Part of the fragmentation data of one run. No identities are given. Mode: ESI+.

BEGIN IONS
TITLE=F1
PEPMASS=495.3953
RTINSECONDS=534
97.108 8
98.983 100
116.995 16
267.173 24
268.175 9
285.193 7
332.101 7
435.354 18
436.362 7
457.346 29
END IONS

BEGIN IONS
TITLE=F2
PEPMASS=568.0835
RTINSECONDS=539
117.090 95
175.133 100
233.175 54
282.277 51
283.284 35
291.215 39
309.321 33
310.312 27
565.565 73
566.583 38
END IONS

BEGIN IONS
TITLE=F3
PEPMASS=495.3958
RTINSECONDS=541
98.983 100
116.993 10
267.170 21
435.363 20
457.348 9
495.398 6
END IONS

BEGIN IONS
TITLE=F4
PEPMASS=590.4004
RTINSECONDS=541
81.032 13
175.133 9
227.199 17
255.227 12
310.308 17
311.289 10
587.418 13
587.554 14
588.432 13
590.400 100
END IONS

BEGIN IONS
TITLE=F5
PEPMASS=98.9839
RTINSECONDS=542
80.974 12
98.983 100
END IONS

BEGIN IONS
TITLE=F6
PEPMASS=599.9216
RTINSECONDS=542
166.096 21
206.919 23
227.201 100
228.202 39
255.235 25
311.303 27
557.832 18
558.055 17
598.383 20
599.924 65
END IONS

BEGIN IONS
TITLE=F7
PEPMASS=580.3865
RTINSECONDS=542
115.075 12
175.129 23
177.123 12
215.141 13
227.200 50
233.173 17
255.230 28
283.270 15
389.242 12
580.387 100
END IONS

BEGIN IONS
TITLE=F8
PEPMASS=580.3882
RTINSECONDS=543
98.984 9
117.089 7
186.126 10
227.199 15
228.203 12
244.166 6
255.231 17
267.171 5
282.283 6
580.388 100
END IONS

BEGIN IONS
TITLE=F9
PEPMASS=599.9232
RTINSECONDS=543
152.013 35
166.097 48
168.112 45
227.202 100
228.205 42
233.172 43
239.072 35
241.121 37
255.231 81
429.294 36
END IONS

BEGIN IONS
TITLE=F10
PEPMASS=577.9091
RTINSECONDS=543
115.074 31
117.090 64
195.799 30
227.202 100
244.170 31
255.230 67
324.291 30
575.372 42
575.419 61
577.911 53
END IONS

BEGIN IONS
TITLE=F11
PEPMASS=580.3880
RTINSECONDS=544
98.985 7
117.089 2
227.200 12
255.230 6
282.279 3
310.310 2
435.358 3
577.396 3
577.918 4
580.389 100
END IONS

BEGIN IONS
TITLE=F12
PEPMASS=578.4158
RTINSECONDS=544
99.027 34
117.092 100
137.104 39
175.131 57
227.201 69
255.231 87
256.231 45
282.275 49
575.407 46
576.876 37
END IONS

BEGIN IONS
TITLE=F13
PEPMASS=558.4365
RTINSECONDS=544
98.986 10
117.092 10
124.086 100
125.068 15
126.063 12
227.204 10
255.224 11
267.165 7
324.137 7
371.221 7
END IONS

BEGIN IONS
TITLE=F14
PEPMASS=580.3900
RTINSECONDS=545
98.983 8
117.089 3
227.198 4
255.229 5
280.262 4
282.281 5
296.258 3
341.317 4
578.419 4
580.392 100
END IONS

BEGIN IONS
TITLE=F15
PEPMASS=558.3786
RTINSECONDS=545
124.087 100
125.087 11
126.065 36
227.199 19
255.232 13
256.239 7
264.180 5
283.258 5
515.251 5
558.377 57
END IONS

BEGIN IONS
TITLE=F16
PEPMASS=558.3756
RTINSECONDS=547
98.985 8
124.085 63
125.088 5
126.065 16
174.150 5
215.127 3
227.202 6
255.231 11
556.386 3
558.377 100
END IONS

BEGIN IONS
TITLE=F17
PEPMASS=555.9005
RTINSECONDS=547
98.983 14
123.090 11
124.086 100
125.075 12
227.202 17
553.238 14
553.345 13
553.435 13
553.845 11
554.364 16
END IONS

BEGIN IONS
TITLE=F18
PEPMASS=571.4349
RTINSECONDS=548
157.119 46
233.173 58
282.275 51
487.259 49
527.354 48
537.744 58
568.343 97
568.577 48
569.311 49
569.404 100
END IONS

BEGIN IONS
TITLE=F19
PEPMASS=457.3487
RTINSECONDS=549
81.032 4
141.949 5
146.916 4
155.027 4
223.123 4
289.146 5
289.167 5
455.189 4
455.333 10
457.344 100
END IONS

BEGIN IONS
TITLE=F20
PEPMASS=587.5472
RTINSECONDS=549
101.093 7
117.088 16
175.130 18
204.155 12
233.173 9
291.215 8
558.020 10
585.400 8
586.046 36
587.550 100
END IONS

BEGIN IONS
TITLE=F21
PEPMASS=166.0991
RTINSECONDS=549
82.025 3
84.043 7
122.070 2
124.086 57
125.069 6
125.084 5
137.103 3
166.097 100
END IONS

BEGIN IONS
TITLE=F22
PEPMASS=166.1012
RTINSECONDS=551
83.058 6
84.042 4
123.977 4
124.087 69
125.070 7
125.091 5
150.064 3
151.014 4
166.097 100
END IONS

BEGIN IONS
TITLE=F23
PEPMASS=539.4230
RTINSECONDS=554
187.145 9
254.245 9
281.294 22
282.276 91
283.285 27
299.306 21
536.372 12
536.602 12
537.527 38
539.424 100
END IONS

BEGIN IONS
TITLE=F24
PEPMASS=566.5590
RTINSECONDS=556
281.295 15
282.278 100
283.280 19
299.304 24
309.328 14
310.310 93
311.312 29
327.337 13
328.341 6
END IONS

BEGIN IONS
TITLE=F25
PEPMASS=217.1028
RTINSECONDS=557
84.053 8
109.075 6
122.092 12
123.078 8
148.084 5
158.064 9
206.077 7
217.104 100
END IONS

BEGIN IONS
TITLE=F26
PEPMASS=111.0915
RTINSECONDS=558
83.059 31
88.005 54
97.017 100
98.008 56
111.091 50
END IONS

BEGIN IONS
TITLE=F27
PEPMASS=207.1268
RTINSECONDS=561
83.061 15
124.087 13
148.087 18
149.069 6
149.085 5
150.065 4
164.970 6
165.110 47
166.097 9
207.124 100
END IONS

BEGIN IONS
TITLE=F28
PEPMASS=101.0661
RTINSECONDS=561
83.066 3
101.070 100
END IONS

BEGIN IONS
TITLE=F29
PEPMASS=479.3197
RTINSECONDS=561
96.007 8
98.981 100
267.173 23
268.185 11
284.977 9
435.360 18
462.261 9
465.374 10
477.337 8
479.326 60
END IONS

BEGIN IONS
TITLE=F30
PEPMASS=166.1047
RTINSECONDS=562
80.947 5
124.086 100
125.070 6
148.081 8
END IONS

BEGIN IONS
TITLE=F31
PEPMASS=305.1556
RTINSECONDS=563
91.055 10
117.038 3
136.088 5
213.233 3
237.077 3
261.118 5
286.120 4
303.139 14
305.154 100
END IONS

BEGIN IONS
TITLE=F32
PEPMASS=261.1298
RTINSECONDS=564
180.872 13
189.113 5
215.093 11
245.132 5
253.859 8
261.130 100
END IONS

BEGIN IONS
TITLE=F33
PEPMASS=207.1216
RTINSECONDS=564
83.061 9
121.079 4
123.077 5
124.086 14
140.115 4
148.089 20
165.112 56
166.098 21
190.094 5
207.122 100
END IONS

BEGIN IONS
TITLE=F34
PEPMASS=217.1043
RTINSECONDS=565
80.946 7
98.066 10
131.071 9
135.068 9
148.090 6
149.071 8
175.041 12
176.116 6
190.111 8
217.102 100
END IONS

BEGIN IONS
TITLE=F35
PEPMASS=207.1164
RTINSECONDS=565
107.085 17
124.067 12
124.088 52
148.087 62
148.113 11
149.092 16
150.063 22
161.102 11
165.113 100
166.100 43
END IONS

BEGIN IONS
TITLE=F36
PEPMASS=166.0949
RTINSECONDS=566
124.086 73
125.069 4
166.097 100
END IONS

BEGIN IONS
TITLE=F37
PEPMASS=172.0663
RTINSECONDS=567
102.934 7
112.093 6
130.061 100
149.071 4
172.070 27
END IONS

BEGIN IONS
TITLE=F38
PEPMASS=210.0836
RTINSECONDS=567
127.049 8
150.066 100
151.068 9
152.007 13
168.028 5
168.075 40
169.084 16
183.113 7
193.029 10
193.145 7
END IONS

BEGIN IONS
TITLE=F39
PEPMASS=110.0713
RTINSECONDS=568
109.075 65
110.044 7
110.071 100
END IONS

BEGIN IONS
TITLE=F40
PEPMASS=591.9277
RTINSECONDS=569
90.977 17
227.195 26
284.270 23
289.834 23
310.310 100
311.309 35
457.346 23
588.561 60
589.391 47
590.382 19
END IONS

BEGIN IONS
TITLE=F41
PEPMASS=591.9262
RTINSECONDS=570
227.204 28
255.230 33
283.267 55
310.315 51
420.918 28
588.547 58
589.386 100
589.445 42
590.403 65
591.924 59
END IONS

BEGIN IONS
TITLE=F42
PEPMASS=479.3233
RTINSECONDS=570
98.983 100
100.984 8
111.118 8
124.936 14
193.192 8
264.813 9
267.164 18
311.133 20
436.359 17
479.324 68
END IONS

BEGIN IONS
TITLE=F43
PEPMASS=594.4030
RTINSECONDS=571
199.171 2
227.199 5
255.231 2
283.262 3
310.310 1
327.336 2
329.235 2
591.926 6
592.425 5
594.406 100
END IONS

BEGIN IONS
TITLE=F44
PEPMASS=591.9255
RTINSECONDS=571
227.200 100
255.229 48
283.268 32
310.312 83
311.304 40
589.345 42
589.437 41
590.356 39
590.409 55
591.929 49
END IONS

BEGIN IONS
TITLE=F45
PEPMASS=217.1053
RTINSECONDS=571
136.042 8
159.066 4
160.080 6
164.101 4
172.096 5
199.088 5
217.103 100
END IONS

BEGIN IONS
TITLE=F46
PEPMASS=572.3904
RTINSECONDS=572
193.144 8
227.198 10
255.241 9
282.896 9
284.291 12
569.412 11
569.492 11
570.409 10
570.462 8
572.392 100
END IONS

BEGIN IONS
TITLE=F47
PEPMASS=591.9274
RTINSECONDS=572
227.204 100
228.200 48
283.265 54
310.307 91
327.291 44
588.555 75
588.927 92
589.432 47
590.346 41
590.395 73
END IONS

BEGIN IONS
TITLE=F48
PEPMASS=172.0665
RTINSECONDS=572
113.032 8
130.061 100
130.122 5
145.089 5
156.139 7
END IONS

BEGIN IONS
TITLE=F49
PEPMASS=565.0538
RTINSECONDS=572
90.975 15
281.290 20
282.277 67
283.286 22
299.303 26
300.312 14
310.312 100
311.312 15
562.335 21
565.049 24
END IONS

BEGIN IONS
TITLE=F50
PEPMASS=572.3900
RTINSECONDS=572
117.090 6
165.077 3
255.231 4
569.316 5
569.429 3
569.468 5
570.160 4
570.420 8
570.538 4
572.391 100
END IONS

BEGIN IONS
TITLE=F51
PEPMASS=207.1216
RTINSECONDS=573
83.058 8
124.087 11
136.090 8
148.085 25
149.069 5
150.061 9
165.113 75
166.065 5
166.105 17
207.122 100
END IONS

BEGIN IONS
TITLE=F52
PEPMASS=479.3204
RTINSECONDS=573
98.983 77
124.936 8
165.918 6
171.060 6
185.890 6
225.046 6
267.170 8
311.120 9
435.359 14
479.327 100
END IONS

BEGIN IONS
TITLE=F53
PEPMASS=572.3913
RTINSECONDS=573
133.087 5
227.200 18
251.192 4
358.934 4
371.193 4
476.375 5
569.417 5
570.423 5
570.464 4
572.393 100
END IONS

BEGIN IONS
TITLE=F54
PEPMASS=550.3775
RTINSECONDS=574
81.030 10
116.071 10
213.071 11
382.139 10
479.317 22
480.336 11
485.363 10
547.379 15
547.510 10
550.378 100
END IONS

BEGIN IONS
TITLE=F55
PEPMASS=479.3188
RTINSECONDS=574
98.983 100
113.131 12
124.938 44
200.874 11
257.275 14
267.170 22
283.099 11
311.139 34
338.250 12
435.370 23
END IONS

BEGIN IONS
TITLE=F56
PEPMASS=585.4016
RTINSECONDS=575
157.099 11
157.121 13
222.149 12
273.166 11
417.113 12
463.394 10
558.028 21
582.357 29
583.365 15
585.401 100
END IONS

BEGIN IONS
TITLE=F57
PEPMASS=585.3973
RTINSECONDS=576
133.079 11
248.860 12
288.955 11
428.238 12
485.802 11
559.019 11
582.372 19
582.875 30
583.394 20
585.402 100
END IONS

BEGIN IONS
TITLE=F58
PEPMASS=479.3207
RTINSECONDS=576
82.944 8
98.985 39
116.994 6
208.883 6
267.174 8
268.176 12
388.210 6
402.976 8
432.368 6
479.326 100
END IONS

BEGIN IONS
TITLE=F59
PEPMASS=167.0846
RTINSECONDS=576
124.087 100
125.087 23
127.049 4
148.089 9
150.063 8
151.010 5
END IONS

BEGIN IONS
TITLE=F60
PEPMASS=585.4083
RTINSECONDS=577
202.084 24
287.161 20
416.755 19
558.014 47
582.369 73
582.869 22
583.184 22
583.323 29
583.384 38
585.401 100
END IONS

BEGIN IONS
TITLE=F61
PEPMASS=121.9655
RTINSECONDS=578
121.073 25
121.963 41
122.075 58
122.096 100
END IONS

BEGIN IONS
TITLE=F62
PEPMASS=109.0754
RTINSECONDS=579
108.052 14
109.075 100
END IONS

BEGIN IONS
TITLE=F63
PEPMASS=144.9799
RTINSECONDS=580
85.038 6
104.044 11
121.965 100
129.025 4
131.958 14
144.981 29
END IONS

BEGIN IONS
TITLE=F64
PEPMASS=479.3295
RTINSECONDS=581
98.983 50
124.937 7
268.167 7
311.132 23
312.972 6
415.264 6
419.234 6
435.364 9
476.331 8
479.327 100
END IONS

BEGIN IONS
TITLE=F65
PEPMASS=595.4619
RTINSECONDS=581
193.131 42
252.184 21
291.195 41
310.312 49
311.314 21
424.804 21
551.668 22
593.345 22
593.591 33
595.460 100
END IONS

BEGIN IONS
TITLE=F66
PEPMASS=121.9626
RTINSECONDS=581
80.049 22
81.072 12
95.071 9
121.966 100
END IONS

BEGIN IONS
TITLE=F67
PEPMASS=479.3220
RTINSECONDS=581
80.975 4
98.984 22
99.120 3
126.917 3
267.055 3
311.148 6
323.255 3
435.362 6
438.379 4
479.322 100
END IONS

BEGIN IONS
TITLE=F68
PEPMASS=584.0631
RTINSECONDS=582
84.948 8
98.984 15
157.121 8
227.202 12
251.175 7
474.813 9
581.383 8
582.317 7
582.370 16
584.065 100
END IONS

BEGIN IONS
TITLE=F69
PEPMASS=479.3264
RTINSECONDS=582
98.985 29
100.990 7
125.131 5
243.938 6
311.134 7
344.044 7
358.211 5
435.358 6
477.318 8
479.324 100
END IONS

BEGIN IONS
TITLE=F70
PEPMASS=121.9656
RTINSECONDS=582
108.072 19
121.965 100
END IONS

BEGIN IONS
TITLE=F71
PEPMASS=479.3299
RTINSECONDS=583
89.060 3
98.982 10
116.995 3
267.176 6
311.133 5
435.365 3
436.362 2
477.017 3
477.298 3
479.326 100
END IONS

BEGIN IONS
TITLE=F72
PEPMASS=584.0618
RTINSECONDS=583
80.950 18
81.036 14
87.046 14
261.145 18
264.186 14
309.208 14
413.973 20
558.025 26
563.568 16
584.066 100
END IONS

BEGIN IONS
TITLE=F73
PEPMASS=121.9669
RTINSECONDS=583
81.058 9
103.955 11
121.966 100
END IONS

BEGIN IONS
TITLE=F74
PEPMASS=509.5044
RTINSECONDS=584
103.050 13
162.044 11
205.015 15
226.214 18
253.267 31
254.246 76
282.279 100
283.281 14
310.310 21
509.507 97
END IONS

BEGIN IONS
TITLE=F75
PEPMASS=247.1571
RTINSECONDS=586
81.117 5
124.086 100
125.090 6
165.108 4
189.086 5
189.112 11
END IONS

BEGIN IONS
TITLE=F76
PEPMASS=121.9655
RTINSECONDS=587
82.067 21
105.044 24
121.968 100
END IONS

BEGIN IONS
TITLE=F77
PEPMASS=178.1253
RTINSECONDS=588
119.049 19
120.082 4
134.063 6
136.091 10
136.883 4
137.108 6
162.028 5
178.123 100
END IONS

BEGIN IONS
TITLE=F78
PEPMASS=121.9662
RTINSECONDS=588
121.052 19
121.966 99
122.072 26
122.097 100
END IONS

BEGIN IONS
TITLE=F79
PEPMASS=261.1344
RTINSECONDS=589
161.094 77
178.132 80
200.110 87
201.045 100
202.094 70
204.993 77
217.044 77
218.099 70
219.122 73
243.114 100
END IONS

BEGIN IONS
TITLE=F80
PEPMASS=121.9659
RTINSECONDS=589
95.059 15
96.084 16
97.071 12
121.965 100
END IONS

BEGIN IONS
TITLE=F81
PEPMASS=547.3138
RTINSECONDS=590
162.098 12
171.140 12
211.046 12
212.046 14
311.301 14
479.325 100
480.327 47
545.367 55
545.445 12
547.320 24
END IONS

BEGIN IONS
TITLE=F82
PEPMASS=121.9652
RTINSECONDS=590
82.068 12
95.060 9
121.966 100
END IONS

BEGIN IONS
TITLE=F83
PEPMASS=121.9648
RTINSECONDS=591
108.944 10
121.965 100
END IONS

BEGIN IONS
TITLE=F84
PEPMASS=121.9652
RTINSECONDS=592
120.079 7
121.965 100
END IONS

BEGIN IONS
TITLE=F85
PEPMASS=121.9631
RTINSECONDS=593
81.045 9
121.966 100
END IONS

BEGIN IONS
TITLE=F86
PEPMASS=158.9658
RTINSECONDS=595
90.975 100
91.982 10
157.057 7
END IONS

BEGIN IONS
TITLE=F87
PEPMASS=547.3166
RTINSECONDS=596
152.006 9
226.937 7
363.255 7
479.323 100
480.328 17
497.334 11
524.871 13
545.372 15
545.407 16
547.317 20
END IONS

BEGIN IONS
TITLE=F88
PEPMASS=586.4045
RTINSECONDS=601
99.076 11
245.058 9
292.960 15
352.895 11
454.963 12
465.082 11
527.390 9
539.157 9
584.430 15
586.406 100
END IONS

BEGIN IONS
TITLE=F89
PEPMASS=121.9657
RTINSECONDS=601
83.060 12
121.965 100
END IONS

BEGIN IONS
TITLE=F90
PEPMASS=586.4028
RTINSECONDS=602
190.899 8
208.908 8
216.921 11
283.259 8
387.241 8
455.982 10
582.857 16
583.382 19
584.739 8
586.409 100
END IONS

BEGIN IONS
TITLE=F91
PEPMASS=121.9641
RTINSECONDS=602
96.081 8
121.966 100
END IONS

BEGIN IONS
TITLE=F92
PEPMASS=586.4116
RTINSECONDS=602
151.995 6
162.999 6
198.139 9
226.949 7
255.233 6
291.236 6
476.000 8
583.871 8
584.404 11
586.405 100
END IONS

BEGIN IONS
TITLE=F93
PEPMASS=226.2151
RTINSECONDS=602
90.977 100
127.085 7
158.964 30
179.058 9
184.018 7
185.080 5
186.115 9
187.109 5
END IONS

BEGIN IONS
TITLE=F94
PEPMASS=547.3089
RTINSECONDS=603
102.078 5
124.937 12
152.005 6
233.025 6
243.943 5
479.323 100
480.330 32
544.399 5
545.375 15
547.314 23
END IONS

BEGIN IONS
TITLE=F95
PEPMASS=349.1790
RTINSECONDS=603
104.006 4
151.099 4
186.105 4
213.106 3
222.976 5
258.974 4
271.057 3
332.989 8
347.219 5
349.183 100
END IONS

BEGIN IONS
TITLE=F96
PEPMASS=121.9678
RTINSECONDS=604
106.071 11
121.966 100
END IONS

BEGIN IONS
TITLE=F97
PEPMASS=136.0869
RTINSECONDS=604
82.063 12
95.066 22
119.061 12
122.085 13
136.084 100
END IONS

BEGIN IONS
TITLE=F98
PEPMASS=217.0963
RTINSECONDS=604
80.949 100
90.956 35
90.971 48
131.004 27
161.016 22
172.101 22
199.100 41
END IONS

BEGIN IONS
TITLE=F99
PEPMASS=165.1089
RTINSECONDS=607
83.060 22
123.089 5
124.087 100
125.068 5
125.082 6
147.094 6
148.086 12
165.112 60
END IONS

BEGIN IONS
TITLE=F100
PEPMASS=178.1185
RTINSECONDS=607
119.047 23
120.078 5
122.079 7
122.094 6
124.092 9
132.044 4
162.092 5
178.122 100
END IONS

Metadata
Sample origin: Homo sapiens
Acquired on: maXis
Study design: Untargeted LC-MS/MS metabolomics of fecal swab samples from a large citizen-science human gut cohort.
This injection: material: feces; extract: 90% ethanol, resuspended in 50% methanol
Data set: AmericanGut3K dataset
Keywords: Fecal
